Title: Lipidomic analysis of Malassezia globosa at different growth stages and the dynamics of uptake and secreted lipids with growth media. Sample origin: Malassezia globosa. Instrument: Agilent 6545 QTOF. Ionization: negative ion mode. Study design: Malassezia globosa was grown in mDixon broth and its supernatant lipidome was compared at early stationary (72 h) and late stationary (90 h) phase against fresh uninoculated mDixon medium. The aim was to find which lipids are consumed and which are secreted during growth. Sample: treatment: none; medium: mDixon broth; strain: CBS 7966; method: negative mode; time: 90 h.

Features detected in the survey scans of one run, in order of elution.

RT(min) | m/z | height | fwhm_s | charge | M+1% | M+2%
26.18 | 357.986 | 1.1e3 | 11 | - | - | -
26.19 | 149.009 | 1.8e3 | 3 | - | - | -
26.19 | 170.832 | 1.4e3 | 2 | - | - | -
26.21 | 154.974 | 1.1e3 | 4 | - | - | -
26.22 | 167.038 | 9.0e2 | 4 | - | - | -
26.23 | 298.048 | 8.4e2 | 9 | - | - | -
26.24 | 206.056 | 8.9e2 | 4 | - | - | -
26.25 | 174.007 | 9.0e2 | 3 | - | - | -
26.25 | 129.003 | 8.7e2 | 5 | - | - | -
26.26 | 339.328 | 9.8e2 | 7 | - | - | -
26.26 | 416.320 | 9.4e2 | 3 | - | - | -
26.28 | 175.003 | 1.1e3 | 5 | - | - | -
26.29 | 113.989 | 8.6e2 | 2 | - | - | -
26.29 | 220.053 | 8.4e2 | 4 | - | - | -
26.30 | 203.001 | 1.2e3 | 8 | - | - | -
26.32 | 136.862 | 1.2e3 | 4 | - | - | -
26.38 | 566.382 | 1.6e3 | 63 | - | - | -
26.38 | 129.003 | 1.3e3 | 7 | - | - | -
26.38 | 415.314 | 1.5e3 | 10 | - | - | -
26.38 | 146.011 | 1.2e3 | 2 | - | - | -
26.39 | 128.001 | 1.5e3 | 2 | - | - | -
26.39 | 567.380 | 8.5e2 | 5 | - | - | -
26.40 | 416.323 | 9.8e2 | 5 | - | - | -
26.40 | 173.060 | 9.5e2 | 5 | - | - | -
26.41 | 315.075 | 1.3e3 | 4 | - | - | -
26.42 | 238.932 | 9.0e2 | 5 | - | - | -
26.43 | 459.314 | 1.5e3 | 17 | - | - | -
26.44 | 166.041 | 1.2e3 | 5 | - | - | -
26.44 | 131.052 | 1.1e3 | 1 | - | - | -
26.44 | 177.001 | 1.1e3 | 2 | - | - | -
26.45 | 510.318 | 9.0e2 | 7 | - | - | -
26.45 | 1036.994 | 8.6e2 | 7 | - | - | -
26.46 | 161.006 | 8.7e2 | 3 | - | - | -
26.47 | 220.053 | 8.7e2 | 6 | - | - | -
26.47 | 200.059 | 9.2e2 | 9 | - | - | -
26.49 | 149.009 | 1.6e3 | 8 | - | - | -
26.49 | 224.029 | 1.1e3 | 5 | - | - | -
26.51 | 112.007 | 1.0e3 | 4 | - | - | -
26.52 | 102.957 | 1.7e3 | 8 | - | - | -
26.52 | 129.003 | 9.7e2 | 4 | - | - | -
26.52 | 217.053 | 8.4e2 | 12 | - | - | -
26.54 | 132.013 | 1.4e3 | 3 | - | - | -
26.54 | 113.005 | 1.1e3 | 7 | - | - | -
26.56 | 117.000 | 8.5e2 | 18 | - | - | -
26.57 | 1175.777 | 9.9e2 | 14 | - | - | -
26.57 | 709.647 | 8.7e2 | 7 | - | - | -
26.60 | 479.288 | 9.1e2 | 3 | - | - | -
26.61 | 217.053 | 1.0e3 | 9 | - | - | -
26.61 | 456.302 | 8.6e2 | 11 | - | - | -
26.61 | 104.001 | 1.2e3 | 13 | - | - | -
26.62 | 128.999 | 1.4e3 | 19 | - | - | -
26.62 | 131.052 | 8.7e2 | 3 | - | - | -
26.63 | 144.052 | 1.6e3 | 6 | - | - | -
26.64 | 169.834 | 1.0e3 | 10 | - | - | -
26.65 | 415.310 | 1.7e3 | 7 | - | - | -
26.65 | 134.894 | 1.4e3 | 1 | - | - | -
26.65 | 747.618 | 1.2e3 | 31 | - | - | -
26.65 | 129.021 | 9.5e2 | 5 | - | - | -
26.66 | 415.321 | 1.7e3 | 6 | - | - | -
26.66 | 241.058 | 1.2e3 | 2 | - | - | -
26.67 | 146.992 | 9.3e2 | 2 | - | - | -
26.67 | 339.328 | 8.6e2 | 13 | - | - | -
26.69 | 167.837 | 1.0e3 | 4 | - | - | -
26.69 | 429.269 | 1.3e3 | 12 | - | - | -
26.69 | 371.067 | 1.1e3 | 4 | - | - | -
26.71 | 384.936 | 1.5e3 | 4 | - | - | -
26.72 | 762.602 | 1.2e3 | 11 | - | - | -
26.72 | 1027.867 | 8.9e2 | 15 | - | - | -
26.73 | 761.601 | 1.5e3 | 13 | - | - | -
26.73 | 129.004 | 1.2e3 | 4 | - | - | -
26.73 | 161.063 | 8.9e2 | 3 | - | - | -
26.74 | 457.300 | 1.7e3 | 25 | - | - | -
26.74 | 452.923 | 1.5e3 | 11 | - | - | -
26.74 | 242.177 | 1.2e3 | 6 | - | - | -
26.75 | 414.309 | 1.3e3 | 10 | - | - | -
26.75 | 272.984 | 1.1e3 | 17 | - | - | -
26.75 | 191.016 | 1.0e3 | 3 | - | - | -
26.75 | 460.333 | 9.0e2 | 3 | - | - | -
26.76 | 186.007 | 1.1e3 | 3 | - | - | -
26.76 | 489.319 | 1.1e3 | 4 | - | - | -
26.76 | 136.863 | 1.1e3 | 17 | - | - | -
26.76 | 955.976 | 1.1e3 | 2 | - | - | -
26.76 | 224.030 | 1.0e3 | 4 | - | - | -
26.77 | 416.325 | 1.8e3 | 25 | - | - | -
26.77 | 180.973 | 1.4e3 | 5 | - | - | -
26.77 | 489.326 | 8.9e2 | 2 | - | - | -
26.79 | 206.056 | 9.6e2 | 6 | - | - | -
26.80 | 520.910 | 1.4e3 | 6 | - | - | -
26.80 | 203.000 | 1.1e3 | 9 | - | - | -
26.80 | 241.057 | 8.7e2 | 5 | - | - | -
26.81 | 457.318 | 8.6e2 | 5 | - | - | -
26.82 | 461.330 | 1.9e3 | 7 | - | - | -
26.82 | 444.321 | 1.3e3 | 8 | - | - | -
26.82 | 500.366 | 1.3e3 | 5 | - | - | -
26.82 | 1175.780 | 9.0e2 | 23 | - | - | -
26.82 | 488.368 | 8.6e2 | 8 | - | - | -
26.82 | 172.830 | 8.7e2 | 7 | - | - | -
26.83 | 413.309 | 1.7e3 | 5 | - | - | -
26.83 | 399.313 | 1.4e3 | 3 | 1 | 33 | -
26.83 | 232.013 | 9.9e2 | 19 | - | - | -
